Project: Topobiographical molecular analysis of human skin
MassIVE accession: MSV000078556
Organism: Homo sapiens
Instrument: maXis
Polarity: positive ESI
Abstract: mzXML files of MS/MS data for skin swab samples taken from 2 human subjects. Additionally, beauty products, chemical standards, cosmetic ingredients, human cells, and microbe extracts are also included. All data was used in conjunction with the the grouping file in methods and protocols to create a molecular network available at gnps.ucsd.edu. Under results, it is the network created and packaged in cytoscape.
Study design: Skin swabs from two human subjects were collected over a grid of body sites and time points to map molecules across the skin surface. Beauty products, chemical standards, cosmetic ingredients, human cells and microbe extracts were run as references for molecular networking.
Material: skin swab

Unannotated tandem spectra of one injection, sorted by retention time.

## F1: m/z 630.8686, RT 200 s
{"m_z": [630.860,628.375,628.887,622.850,622.347,620.370,619.865,133.085,177.108,623.340,611.352,620.872,525.282,349.180,437.228,239.147,305.155,113.057,157.082,261.133,621.379,217.104,603.103,628.950,295.063,203.116,209.077,237.121,320.837,596.578], "rel_int": [999,362,307,221,195,133,106,98,90,86,77,77,74,71,64,63,59,54,53,53,51,50,46,41,40,39,39,39,39,37]}

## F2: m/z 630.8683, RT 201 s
{"m_z": [630.860,628.385,628.879,619.875,622.345,437.232,622.848,620.370,611.360,620.878,481.254,552.660,621.367,305.155,623.342,629.232,525.288,349.178,398.215,627.349,459.274,393.205,133.087,517.264,199.098,387.141,436.166,472.289,542.777,623.887,627.743,151.105], "rel_int": [999,383,328,192,192,97,90,81,79,74,53,50,49,47,47,47,46,45,45,45,43,42,40,40,39,39,36,36,36,36,36,35]}

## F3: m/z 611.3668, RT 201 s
{"m_z": [589.341,608.840,133.086,514.304,365.140,404.230,537.309,609.283,149.095,337.107,325.706,581.193,600.850,415.255,471.771,128.083,159.082,495.599,608.323,109.023,244.131,375.194,567.326,591.070,91.051,135.082,175.097,193.085,608.377,157.104,165.057,238.132,249.170,271.115,283.155,310.204], "rel_int": [999,838,677,548,532,516,467,467,451,451,435,435,435,419,419,403,403,403,403,387,387,387,387,387,371,371,371,371,371,355,355,355,355,355,355,355]}

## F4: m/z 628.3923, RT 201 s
{"m_z": [628.388,622.349,620.370,619.873,305.157,481.262,622.854,611.360,620.876,207.140,525.287,589.683,189.084,331.167,238.154,595.646,283.181,437.238,567.798,589.567,155.085,188.079,245.151,177.107,188.106,199.062,261.136,153.049,199.093,324.150,370.254,449.225,461.930], "rel_int": [999,731,470,446,399,345,285,250,250,238,178,178,172,166,161,161,155,155,155,155,149,149,149,143,143,143,143,137,137,137,137,137,137]}

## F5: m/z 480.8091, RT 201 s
{"m_z": [472.287,133.086,472.789,177.112,221.138,243.151,265.165,254.144,210.117,298.169,295.690,232.131,309.191,473.288,320.187,274.179,199.126,459.277,436.769,428.268,276.155,479.256,296.196,252.168,287.180,188.104,353.218,461.269,342.192,166.091], "rel_int": [999,913,670,454,440,303,303,280,243,217,213,204,172,171,145,144,139,129,128,121,116,103,102,94,92,91,89,85,84,83]}

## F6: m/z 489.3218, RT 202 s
{"m_z": [489.315,480.802,483.279,481.304,483.782,133.086,481.803,472.284,177.113,102.068,484.283,472.789,210.115,265.163,221.138,254.141,199.126,188.105,482.301,295.692,309.189,320.179,230.153,298.170,331.176,243.152,124.081,428.260,473.297], "rel_int": [999,726,590,362,257,220,138,117,108,67,63,51,48,45,42,39,33,33,33,32,31,24,24,22,21,21,20,20,20]}

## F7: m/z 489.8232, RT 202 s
{"m_z": [480.802,483.280,481.304,483.783,481.805,133.086,177.112,484.281,472.287,221.137,472.788,210.114,240.111,232.130,144.076,199.128,276.157,254.141,482.308,265.171,262.122,124.080,263.143,178.116,252.168,483.429,188.103,166.090,470.272,233.067,243.154], "rel_int": [999,717,498,462,233,191,166,159,155,104,77,72,61,54,52,49,49,48,45,43,42,41,41,40,39,38,38,37,37,35,33]}

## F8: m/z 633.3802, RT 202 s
{"m_z": [133.084,631.376,631.871,494.278,199.106,569.308,177.110,558.837,283.174,189.125,484.246,112.048,287.143,100.053,564.595,107.048,134.092,490.276,602.078,584.192,209.113,305.165,621.378,87.041,225.096,244.136,329.099,111.044,131.071,139.076,337.223,375.198,568.319,581.322,631.154,123.044], "rel_int": [999,633,433,325,316,308,291,283,275,266,258,250,250,241,241,233,225,225,225,216,208,208,208,200,200,200,200,191,191,191,191,191,191,191,191,183]}

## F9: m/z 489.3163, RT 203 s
{"m_z": [489.316,480.800,483.278,483.784,481.306,472.291,133.087,481.800,484.282,232.129,221.137,177.111,210.119,240.116,439.254,306.152,450.271,472.785,265.167,486.223,307.183,482.806,427.802,262.129,469.253,481.393,102.065,436.768,440.240,473.290,482.303,188.103], "rel_int": [999,745,710,336,298,201,154,135,115,111,97,93,71,69,69,67,63,63,58,52,50,50,49,45,44,44,42,42,42,42,42,41]}

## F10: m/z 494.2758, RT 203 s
{"m_z": [494.269,491.792,483.277,492.293,133.087,483.779,484.283,491.266,177.110,221.137,243.149,254.142,327.207,276.152,484.778,353.228,247.075,232.127,240.152,247.106,102.066,131.074,144.077,225.120,319.198,167.074,188.100,221.087,297.150,343.075,465.185,485.288,235.089,280.175,335.109,490.360], "rel_int": [999,568,561,519,232,215,210,178,153,83,83,81,70,68,66,63,61,53,53,53,52,52,52,52,52,50,50,50,50,50,50,50,48,48,48,48]}

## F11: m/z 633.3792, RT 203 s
{"m_z": [630.859,631.365,365.136,123.049,631.232,515.825,580.853,614.080,573.188,195.068,589.336,630.301,178.118,324.304,337.095,416.224,505.161,563.939,153.052,163.073,215.130,99.083,131.066,147.039,310.852,426.196,532.933,579.014,181.045,399.160,459.276,481.263,113.058], "rel_int": [999,754,543,526,526,508,508,508,456,438,438,438,421,421,421,421,421,421,403,403,403,386,386,386,386,386,386,386,368,368,368,368,351]}

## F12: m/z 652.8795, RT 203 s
{"m_z": [652.876,651.017,650.393,133.084,651.351,650.685,650.897,641.883,219.149,177.111,644.360,642.378,349.174,217.133,437.240,644.871,239.150,245.129,547.274,305.155,419.233,481.264,220.154,399.152,318.181,444.204,349.851,645.840,217.099,141.107,569.324,598.722,650.510,651.083], "rel_int": [999,644,481,438,358,322,293,275,217,210,181,166,145,138,138,134,130,119,119,112,112,109,105,105,101,101,98,98,94,90,90,90,90,90]}

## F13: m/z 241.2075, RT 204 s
{"m_z": [241.204,239.089,239.180,209.162,239.121,223.170,163.075,183.184,123.116,173.048,205.119,152.057,239.242,151.154,131.974,159.981,225.170,179.152,189.133,91.055,237.112,95.048,127.035,135.119,174.063,177.127,185.116,196.061,198.000,210.097,217.094,239.153,137.095,146.110,169.118,198.028], "rel_int": [999,112,66,63,63,61,60,55,53,44,42,40,40,39,37,37,37,36,36,34,34,32,32,32,32,32,32,32,32,32,32,32,31,31,31,31]}

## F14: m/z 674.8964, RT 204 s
{"m_z": [674.887,672.910,672.408,663.899,666.377,437.239,349.188,305.159,664.396,667.371,133.086,666.875,177.115,481.268,195.125,393.212,529.309,335.185,667.875,217.103,243.124,221.137,435.211,525.289,131.073,99.051,161.107,569.303,415.265,655.383,283.165,286.120,358.234,580.225,672.536,423.271], "rel_int": [999,650,421,230,225,211,187,153,151,149,142,106,103,97,88,83,81,79,79,77,77,74,74,72,70,67,67,65,63,63,61,61,61,61,61,59]}

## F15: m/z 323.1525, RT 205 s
{"m_z": [321.168,225.108,285.282,275.146,285.072,129.050,303.077,203.119,227.141,133.084,291.081,299.128,137.027,183.090,227.090,159.034,220.168,263.145,301.091,313.142,161.099,198.134,226.144,229.132,303.199,113.965,141.022,151.073,163.108,229.162,263.086,309.092,316.161,185.014,306.235,307.201], "rel_int": [999,438,410,383,383,370,370,356,342,328,328,328,315,315,315,301,301,301,301,301,287,287,274,274,274,260,260,260,260,260,260,260,260,246,233,233]}

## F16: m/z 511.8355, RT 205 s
{"m_z": [502.815,503.315,505.291,133.086,505.793,254.144,503.824,177.112,506.296,134.085,265.167,166.091,305.151,298.160,504.322,495.307,494.299,285.132,146.091,259.141,364.212,503.268,221.146,274.191,307.075,375.198,393.212,397.242,124.079], "rel_int": [999,847,592,481,472,168,168,155,147,138,138,136,109,100,100,98,87,84,79,79,79,79,76,76,76,76,76,76,73]}

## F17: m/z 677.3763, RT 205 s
{"m_z": [677.367,674.886,675.389,674.360,133.085,437.244,666.872,666.375,525.290,323.144,675.235,419.228,569.329,349.183,667.382,673.890,501.980,536.327,645.894,351.176,181.110,365.136,631.097,137.062,199.100,353.228,95.046,271.157,383.219,481.262,261.143,368.222,667.829,674.024,498.676], "rel_int": [999,473,315,193,133,133,130,90,74,67,65,63,61,58,58,58,56,54,54,52,50,50,50,47,47,47,45,45,45,45,43,43,43,43,41]}

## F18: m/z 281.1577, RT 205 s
{"m_z": [223.094,262.137,224.097,133.062,205.118,227.128,179.072,163.076,177.092,248.126,153.093,260.076,214.074,221.116,243.010,145.071,177.055,211.165,218.158,245.157,259.064,95.083,107.049,134.069,161.094,170.109,189.124,242.106,253.093,263.124,159.111,187.113,265.140,279.087,191.069,279.161], "rel_int": [999,157,148,128,96,81,75,70,67,67,64,64,61,61,61,58,58,58,58,58,58,55,55,55,55,55,55,55,55,55,52,52,46,46,44,41]}

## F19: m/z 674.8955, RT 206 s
{"m_z": [674.887,672.407,181.049,133.085,672.914,177.110,663.893,331.160,664.919,343.107,365.135,437.232,655.387,137.062,569.309,656.390,603.059,337.168,125.059,144.077,481.258,536.809,624.340,639.473,666.374,673.307,151.044,192.078,209.104,360.208,419.221,563.660,133.049,506.185,671.971,179.112], "rel_int": [999,803,598,425,272,253,234,205,205,191,186,177,172,158,158,158,153,143,134,134,134,134,134,129,129,129,124,124,124,124,124,124,120,120,120,115]}

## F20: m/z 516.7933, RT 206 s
{"m_z": [513.807,516.799,514.309,133.085,177.114,505.296,221.136,506.300,243.152,375.225,102.067,232.130,514.412,514.803,239.153,353.224,265.164,310.194,515.291,494.299,134.087,507.284,513.297,155.080,183.015,199.129,210.115,219.120,320.132,457.518,154.062,195.068,287.182,296.185,297.147,298.165], "rel_int": [999,957,708,630,527,442,381,278,272,272,248,242,230,230,224,224,212,206,200,194,188,163,163,151,145,145,145,145,145,145,139,139,139,139,139,139]}

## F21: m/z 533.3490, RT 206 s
{"m_z": [533.342,524.828,133.085,525.330,527.303,527.808,177.112,525.833,528.309,222.141,166.088,516.311,517.314,526.335,317.698,435.213,298.161,232.133,131.068,276.157,523.286,134.087,254.141,124.080,175.096], "rel_int": [999,352,170,138,130,125,109,68,46,45,38,36,34,33,28,28,27,25,22,22,22,21,20,20,20]}

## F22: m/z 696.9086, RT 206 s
{"m_z": [694.418,694.927,686.407,133.085,685.918,393.209,688.884,688.383,525.293,437.239,131.068,695.209,331.183,221.142,687.412,305.156,658.363,217.101,481.264,657.375,694.513,240.167,157.084,327.182,505.258,618.853,665.775,674.347], "rel_int": [999,945,235,231,231,215,215,204,154,151,148,144,131,124,114,111,111,107,104,101,97,94,90,90,90,90,90,87]}

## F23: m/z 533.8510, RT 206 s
{"m_z": [524.828,527.306,525.330,133.086,527.807,525.830,177.113,528.302,516.315,221.139,117.091,124.083,102.069,155.099,317.698,481.264,516.812,265.165,254.139,298.167,199.126,305.140,276.148,131.069,274.173,525.269,526.691,435.220,528.798], "rel_int": [999,678,333,284,246,233,116,104,100,84,82,61,58,56,55,54,52,50,49,49,46,46,45,44,43,43,42,41,41]}

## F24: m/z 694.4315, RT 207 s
{"m_z": [694.425,133.087,685.903,481.262,689.386,482.269,305.155,688.386,393.206,243.119,569.317,221.124,686.913,567.300,131.068,331.171,525.290,109.067,349.197,129.100,217.102,690.057,415.277,458.254,461.327,171.112,261.137,441.236,567.357,143.087,167.125,208.107,313.152,451.267,538.801], "rel_int": [999,232,232,205,181,169,151,151,148,124,124,106,106,103,100,97,97,91,91,87,87,87,85,81,81,78,78,78,78,75,75,75,75,75,75]}

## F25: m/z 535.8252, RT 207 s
{"m_z": [535.820,533.340,533.842,527.307,524.829,133.086,525.328,527.804,177.114,525.832,526.329,528.308,483.279,265.170,131.072,276.155,277.097,175.099,505.292,375.232,349.184,523.275,210.116,527.630,362.854,373.208,468.146,533.013], "rel_int": [999,602,395,210,202,154,137,97,68,55,41,39,31,30,27,26,24,23,23,22,21,21,21,21,20,20,20,19]}

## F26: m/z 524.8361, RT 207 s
{"m_z": [133.087,177.112,265.163,516.319,295.694,221.138,243.158,516.815,210.122,124.081,232.133,339.723,481.306,254.145,320.177,309.190,481.786,503.306,217.141,480.796,398.249,502.819,483.279,261.129,523.280,279.178,283.193,305.156,522.232,317.709,318.221,451.237,298.169], "rel_int": [999,472,457,422,386,367,367,362,331,231,231,231,221,211,211,191,191,191,186,186,171,171,166,161,161,156,151,151,151,146,146,146,141]}

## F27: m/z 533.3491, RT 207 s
{"m_z": [524.829,525.333,527.306,527.807,133.086,525.828,479.240,177.110,526.346,516.315,513.277,531.233,134.089,102.065,318.214,133.061,188.106,232.130,361.723,516.593,531.099,134.108,155.103,370.736,519.002], "rel_int": [999,890,847,596,445,251,225,220,214,188,178,178,167,152,141,136,136,136,136,131,131,125,125,125,125]}

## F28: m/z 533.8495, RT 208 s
{"m_z": [533.842,527.304,524.828,525.338,144.074,177.114,133.082,516.314,525.828,527.802,337.105,199.129,167.112,263.141,350.167,351.142,528.943,173.120,320.184,417.726,517.117,110.070,218.105,307.099,309.119,333.683,421.252,276.156,356.238], "rel_int": [999,531,389,322,242,184,176,155,155,151,130,117,113,113,113,109,109,100,100,100,100,96,96,96,96,96,96,92,92]}

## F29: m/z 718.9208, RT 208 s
{"m_z": [718.913,716.438,716.938,710.403,707.920,710.898,711.407,133.086,569.308,393.208,217.107,349.182,711.892,287.150,708.936,305.158,199.099,444.283,699.406,131.091,111.045,177.110,221.133,332.156,391.196,181.050,507.237,716.836,260.104,700.409,708.420,339.864,343.104], "rel_int": [999,534,283,161,152,83,69,65,51,49,45,39,39,38,38,37,36,35,35,34,32,32,32,32,32,31,31,31,30,30,30,28,28]}

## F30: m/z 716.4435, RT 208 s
{"m_z": [716.435,437.231,707.922,708.423,133.087,137.060,525.288,710.398,99.047,373.182,260.103,300.115,714.917,129.097,181.047,349.183,714.541,710.891,714.721,136.074,302.099,343.101,711.400,613.353,215.130,283.179,714.810,684.418,714.615,393.204,411.254], "rel_int": [999,203,166,144,136,133,133,133,128,125,108,105,105,103,103,103,103,100,100,97,97,97,97,94,92,89,89,86,86,80,80]}
